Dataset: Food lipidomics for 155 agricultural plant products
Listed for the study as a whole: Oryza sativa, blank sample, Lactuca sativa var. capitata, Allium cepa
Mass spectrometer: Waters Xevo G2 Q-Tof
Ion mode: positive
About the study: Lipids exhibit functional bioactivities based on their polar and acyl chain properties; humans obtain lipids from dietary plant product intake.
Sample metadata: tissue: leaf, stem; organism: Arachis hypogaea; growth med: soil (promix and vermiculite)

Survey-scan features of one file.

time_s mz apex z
747 327.080 3.5e2 -
747 871.576 5.8e2 -
747 392.280 4.0e2 -
747 910.930 4.8e2 -
748 128.108 4.5e2 -
748 114.093 3.7e2 -
748 158.159 3.6e2 -
748 908.916 1.4e3 -
748 171.148 1.1e3 -
748 190.956 1.0e3 -
748 279.154 4.5e2 -
748 714.502 6.0e2 -
748 1052.000 3.8e2 -
748 893.538 3.6e2 -
749 151.127 3.2e2 -
749 413.264 9.3e2 -
749 129.097 6.2e2 -
749 207.164 4.7e2 -
749 170.129 1.5e3 -
749 909.913 5.5e2 -
750 427.384 4.2e2 -
750 198.155 3.9e2 -
750 279.164 4.2e2 -
750 129.101 7.4e2 -
750 183.146 3.4e2 -
751 169.134 8.8e2 -
751 690.509 5.9e2 -
751 139.047 3.4e2 -
752 125.109 5.0e2 -
752 536.436 3.7e2 -
752 125.106 6.6e2 -
752 301.218 5.7e2 -
752 871.573 4.7e2 -
752 183.150 4.5e2 -
752 338.342 3.4e2 -
752 392.287 6.1e2 -
752 695.452 3.3e2 -
752 151.124 5.0e2 -
753 1051.014 3.2e2 -
753 908.899 5.0e2 -
753 129.104 4.4e2 -
753 118.086 4.1e2 -
754 171.153 3.7e2 -
754 190.959 6.5e2 -
754 128.106 5.6e2 -
754 697.467 4.3e2 -
754 170.132 1.3e3 -
754 183.151 7.0e2 -
754 427.381 4.7e2 -
754 167.037 3.5e2 -
755 188.962 8.3e2 -
755 691.518 4.2e2 -
755 279.158 4.0e2 -
755 301.218 4.6e2 -
756 169.128 6.2e2 -
756 575.513 4.6e2 -
756 188.957 8.3e2 -
756 716.516 4.0e2 -
756 756.558 3.3e2 -
757 695.466 4.1e2 -
757 190.958 8.6e2 -
757 129.103 6.0e2 -
757 872.596 3.2e2 -
757 149.024 1.0e3 1
758 170.129 1.4e3 -
758 112.094 3.7e2 -
758 139.124 5.9e2 -
758 207.159 3.6e2 -
758 279.161 3.6e2 -
759 128.110 4.0e2 -
759 872.565 5.6e2 -
759 427.372 3.6e2 -
759 301.219 3.6e2 -
760 147.932 1.2e3 -
760 759.561 3.8e2 -
760 391.281 1.1e3 -
760 251.177 4.0e2 -
760 155.120 4.0e2 -
760 125.103 3.4e2 -
760 169.134 8.7e2 -
761 183.151 1.2e3 -
761 714.505 5.9e2 -
761 207.162 5.0e2 -
762 690.516 6.3e2 -
762 758.569 3.6e2 -
762 673.487 3.3e2 -
762 691.494 3.2e2 -
763 188.960 1.1e3 -
763 721.478 5.9e2 -
763 183.144 4.7e2 -
763 714.522 4.0e2 -
763 198.160 3.4e2 -
763 301.210 5.4e2 -
764 691.514 4.4e2 -
764 714.490 6.2e2 -
764 716.505 4.5e2 1
764 695.470 3.7e2 -
764 391.282 1.1e3 -
764 114.091 7.1e2 -
764 691.526 4.8e2 -
